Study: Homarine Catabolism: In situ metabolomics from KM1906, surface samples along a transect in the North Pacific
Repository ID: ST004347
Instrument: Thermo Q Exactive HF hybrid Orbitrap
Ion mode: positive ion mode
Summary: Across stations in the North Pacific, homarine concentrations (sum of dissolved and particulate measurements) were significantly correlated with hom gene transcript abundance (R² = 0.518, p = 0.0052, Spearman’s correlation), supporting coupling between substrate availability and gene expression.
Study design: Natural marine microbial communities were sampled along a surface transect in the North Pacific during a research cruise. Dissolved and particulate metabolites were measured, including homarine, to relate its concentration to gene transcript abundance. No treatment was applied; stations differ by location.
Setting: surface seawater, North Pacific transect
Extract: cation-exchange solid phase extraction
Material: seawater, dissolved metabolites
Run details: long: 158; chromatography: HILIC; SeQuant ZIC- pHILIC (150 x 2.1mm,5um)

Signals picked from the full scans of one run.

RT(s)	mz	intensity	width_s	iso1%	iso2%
150	89.072	1.4e5	18	-	-
150	210.197	1.0e5	321	-	-
151	89.108	2.7e5	70	-	-
151	141.114	8.6e4	51	-	-
152	144.982	5.6e5	23	4	45
155	314.185	1.4e5	51	-	-
158	162.033	8.0e4	10	-	-
164	97.040	1.0e6	17	4	-
164	96.045	3.9e5	20	8	11
164	359.243	1.1e5	50	-	-
167	182.165	1.8e5	347	-	-
174	96.081	5.4e5	265	-	-
175	175.039	2.8e5	23	6	-
182	125.071	1.7e5	5	-	-
206	98.097	1.4e5	17	-	-
206	141.114	9.1e4	19	-	-
209	125.071	2.0e5	38	-	-
209	112.062	1.7e5	11	-	-
210	100.076	2.4e5	52	-	-
213	128.954	2.9e5	53	-	-
213	98.097	1.3e5	4	-	-
214	296.046	3.4e6	358	-	-
216	75.101	1.8e5	7	-	-
216	98.097	1.5e5	15	-	-
216	75.056	9.0e4	25	-	-
219	116.071	1.2e5	28	-	-
223	269.035	3.1e5	324	-	-
225	141.113	8.0e4	10	-	-
226	125.071	2.0e5	30	-	-
228	110.060	8.0e4	35	-	-
231	161.005	9.1e4	21	-	-
232	118.123	1.0e5	35	-	-
238	124.040	4.7e5	17	-	-
238	140.046	2.1e5	17	-	-
239	95.025	2.5e5	16	-	-
244	89.080	8.5e4	11	-	-
244	95.025	2.4e5	15	6	-
245	124.040	4.1e5	18	-	-
254	100.076	2.5e5	55	-	-
254	112.062	2.0e5	21	-	-
254	89.108	1.8e5	30	-	-
255	125.071	1.9e5	7	-	-
255	141.114	8.1e4	43	-	-
260	265.004	2.2e5	615	-	-
260	99.056	8.0e4	32	-	-
265	132.102	2.7e5	44	-	-
267	128.954	2.8e5	21	-	-
268	383.153	2.3e5	38	14	-
269	75.100	2.4e5	106	-	-
273	184.181	1.0e5	383	-	-
275	89.108	1.9e5	18	6	-
277	112.076	1.1e5	158	-	-
282	85.051	3.2e5	20	-	-
283	125.071	2.1e5	27	-	-
285	128.954	2.8e5	21	-	-
290	96.045	4.5e6	27	0	-
290	97.048	2.5e5	27	-	-
290	114.111	1.5e5	165	-	-
300	130.159	3.0e5	158	-	-
311	520.356	1.3e5	30	-	-
311	154.119	8.1e4	20	-	-
313	143.084	9.7e4	4	-	-
313	107.967	2.3e5	37	-	-
315	112.062	2.6e5	10	-	-
315	100.076	2.4e5	27	-	-
315	95.061	1.4e5	316	-	-
318	136.994	1.1e5	32	-	-
320	297.050	1.6e5	302	-	-
322	141.113	9.1e4	64	-	-
323	87.092	2.4e5	50	7	-
323	75.100	2.2e5	61	-	-
323	92.037	7.9e5	509	-	-
324	97.084	2.8e5	7	-	-
324	274.274	8.0e4	305	-	-
330	341.104	6.1e5	311	-	-
330	72.081	4.9e5	9	-	-
330	132.102	2.9e5	185	-	-
331	241.155	8.4e4	470	-	-
332	97.084	2.8e5	7	-	-
334	134.090	8.2e4	34	-	-
335	98.097	1.4e5	194	-	-
335	81.045	1.2e5	300	-	-
337	135.097	1.6e5	28	-	-
337	199.127	1.3e5	32	-	-
338	276.196	6.3e5	1108	-	-
338	181.102	2.7e5	35	-	-
338	140.068	1.7e5	34	-	-
339	141.074	4.2e7	35	5	1
339	142.080	1.2e7	35	-	-
339	97.084	2.9e5	12	-	-
339	313.144	8.2e4	592	-	-
341	130.159	3.3e5	65	-	-
342	138.055	4.8e5	33	-	-
343	143.083	9.5e5	34	8	-
343	100.076	2.2e5	34	-	-
344	89.108	1.8e5	118	-	-
344	98.091	1.1e5	28	-	-
345	61.040	4.8e5	9	-	-
348	84.064	1.8e5	612	-	-
350	87.092	2.3e5	57	-	-
